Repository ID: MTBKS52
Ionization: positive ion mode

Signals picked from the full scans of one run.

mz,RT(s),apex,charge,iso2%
617.578,1006,9.5e1,-,-
579.559,1006,9.0e1,-,-
665.655,1006,6.9e1,-,-
464.424,1006,2.2e1,-,-
664.671,1006,1.2e2,-,-
689.640,1006,5.5e1,-,-
719.690,1006,4.6e1,-,-
590.553,1007,1.1e2,-,-
536.527,1007,1.0e2,-,-
629.581,1007,8.1e1,-,-
510.497,1007,7.4e1,-,-
591.558,1007,8.9e1,-,-
565.552,1007,8.3e1,-,-
656.608,1007,7.0e1,-,-
508.487,1007,7.0e1,-,-
1227.299,1007,6.6e1,-,-
509.482,1007,4.3e1,-,-
550.536,1008,1.2e2,-,-
540.546,1008,1.1e2,-,-
588.559,1008,9.3e1,-,-
522.503,1008,7.8e1,-,-
704.691,1008,6.0e1,-,-
483.465,1008,2.1e1,-,-
1225.326,1008,6.6e1,-,-
494.480,1008,4.9e1,-,-
415.270,1008,3.8e1,-,-
103.957,1008,2.0e1,-,-
583.593,1009,7.2e1,-,-
651.663,1009,6.5e1,-,-
695.591,1009,4.1e1,-,-
406.331,1009,7.4e1,-,-
629.570,1009,6.7e1,-,-
643.595,1009,6.5e1,-,-
668.596,1009,4.3e1,-,-
443.336,1009,3.6e1,-,-
711.623,1009,2.8e1,-,-
526.533,1010,9.3e1,-,-
391.295,1010,5.8e1,-,-
1228.301,1010,5.7e1,-,-
509.496,1010,3.8e1,-,-
541.534,1010,3.7e1,-,-
740.740,1010,2.5e1,-,-
702.883,1010,2.5e1,-,-
630.602,1010,1.1e2,-,-
659.637,1010,6.8e1,-,-
737.752,1010,1.9e1,-,-
327.259,1010,1.7e1,-,-
579.569,1011,9.6e1,-,-
614.566,1011,8.8e1,-,-
657.609,1011,7.0e1,-,-
549.527,1011,6.4e1,-,-
532.463,1011,4.5e1,-,-
717.729,1011,2.9e1,-,-
149.935,1011,2.0e1,-,-
676.672,1011,1.1e2,-,-
686.665,1011,8.5e1,-,-
718.725,1011,5.3e1,-,-
626.558,1011,3.5e1,-,-
505.442,1011,2.8e1,-,-
326.880,1011,2.2e1,-,-
621.618,1012,1.1e2,-,-
265.967,1012,7.8e1,-,-
685.621,1012,6.3e1,-,-
591.565,1012,9.0e1,-,-
651.624,1012,7.8e1,-,-
414.274,1012,7.5e1,-,-
690.674,1012,7.3e1,-,-
615.564,1012,6.9e1,-,-
571.584,1012,2.7e1,-,-
674.656,1013,1.1e2,-,-
554.567,1013,1.1e2,1,-
593.575,1013,9.5e1,-,-
394.295,1013,9.2e1,-,-
512.523,1013,7.9e1,-,-
663.653,1013,7.6e1,-,-
656.610,1013,7.5e1,-,-
572.522,1013,5.8e1,-,-
712.671,1013,5.4e1,-,-
714.687,1013,5.4e1,-,-
503.427,1013,2.5e1,-,-
801.692,1013,1.5e1,-,-
644.609,1013,1.1e2,-,-
659.622,1013,9.9e1,-,-
577.546,1013,8.6e1,-,-
537.528,1013,5.8e1,-,-
562.539,1014,1.2e2,-,-
602.565,1014,1.1e2,-,-
567.559,1014,9.0e1,-,-
633.606,1014,8.8e1,-,-
589.553,1014,7.7e1,-,-
561.510,1014,6.0e1,-,-
544.483,1014,4.2e1,-,-
505.455,1014,2.5e1,-,-
464.417,1014,2.5e1,-,-
588.551,1014,1.0e2,-,-
684.663,1014,5.3e1,-,-
523.497,1014,5.3e1,-,-
547.504,1014,5.2e1,-,-
713.652,1014,4.6e1,-,-
422.348,1014,2.6e1,-,-
454.436,1014,2.3e1,-,-
534.500,1015,7.9e1,-,-
641.572,1015,5.2e1,-,-
383.291,1015,2.0e1,-,-
621.610,1015,9.9e1,-,-
658.622,1015,9.8e1,-,-
619.596,1015,9.2e1,-,-
628.586,1015,8.2e1,-,-
563.527,1015,6.5e1,-,-
573.506,1015,5.4e1,-,-
660.644,1016,1.2e2,-,-
630.600,1016,1.0e2,-,-
688.678,1016,9.0e1,-,-
686.653,1016,7.4e1,-,-
546.498,1016,6.2e1,-,-
673.880,1016,2.6e1,-,-
566.898,1016,4.6e1,-,-
504.440,1016,2.5e1,-,-
430.922,1017,1.1e2,-,-
522.509,1017,8.7e1,-,-
670.636,1017,7.9e1,-,-
567.564,1017,7.4e1,-,-
509.473,1017,3.6e1,-,-
537.906,1017,1.9e1,-,-
601.538,1017,5.9e1,-,-
734.755,1017,3.6e1,-,-
490.459,1017,2.8e1,-,-
586.529,1018,4.4e1,-,-
707.184,1018,1.0e2,-,-
696.638,1018,3.6e1,-,-
681.728,1019,2.9e1,-,-
268.269,1019,7.0e1,-,-
254.250,1019,6.5e1,-,-
339.654,1019,5.0e1,-,-
249.175,1019,4.4e1,-,-
374.309,1020,8.8e1,-,-
339.515,1020,6.6e1,-,-
175.151,1020,4.8e1,-,-
702.886,1020,4.0e1,-,-
719.722,1020,2.6e1,-,-
776.796,1020,2.4e1,-,-
443.348,1021,3.4e1,-,-
486.266,1021,5.3e1,-,-
129.991,1022,3.3e1,-,-
430.925,1022,9.7e1,-,-
393.297,1022,5.8e1,-,-
1228.308,1022,5.8e1,-,-
567.571,1023,9.0e1,-,-
838.853,1023,3.7e1,-,-
733.752,1023,3.0e1,-,-
362.938,1023,7.8e1,-,-
1226.325,1023,7.3e1,-,-
558.499,1023,6.5e1,-,-
708.723,1023,5.7e1,-,-
443.336,1023,4.9e1,-,-
512.524,1024,9.7e1,-,-
700.671,1024,9.0e1,-,-
572.524,1024,8.1e1,-,-
537.518,1024,7.5e1,-,-
634.864,1024,4.6e1,-,-
456.461,1024,3.4e1,-,-
478.437,1024,3.3e1,-,-
534.502,1024,9.5e1,-,-
629.582,1024,8.1e1,-,-
547.505,1024,5.8e1,-,-
149.939,1024,3.2e1,-,-
136.029,1024,2.7e1,-,-
656.614,1025,1.1e2,-,-
704.706,1025,1.0e2,-,-
510.510,1025,8.5e1,-,-
561.511,1025,7.5e1,-,-
520.492,1025,7.2e1,-,-
498.496,1025,6.5e1,-,-
544.480,1025,4.8e1,-,-
1229.282,1025,4.6e1,-,-
476.420,1025,2.3e1,-,-
186.151,1025,1.9e1,-,-
684.646,1025,9.1e1,-,-
146.987,1025,4.8e1,-,-
784.755,1025,3.3e1,-,-
774.801,1025,2.4e1,-,-
698.655,1026,7.0e1,-,-
523.497,1026,6.6e1,-,-
573.515,1026,6.2e1,-,-
689.663,1026,5.8e1,-,-
681.568,1026,4.2e1,-,-
672.645,1026,1.1e2,-,-
645.607,1026,1.0e2,-,-
549.528,1026,6.7e1,-,-
585.527,1026,5.0e1,-,-
772.735,1026,2.9e1,-,-
877.831,1026,2.1e1,-,-
560.525,1027,1.1e2,-,-
657.609,1027,9.0e1,-,-
144.983,1027,7.8e1,-,-
541.544,1027,5.9e1,-,-
493.451,1027,3.6e1,-,-
505.446,1027,3.4e1,-,-
603.563,1027,1.1e2,-,-
631.598,1027,1.1e2,-,-
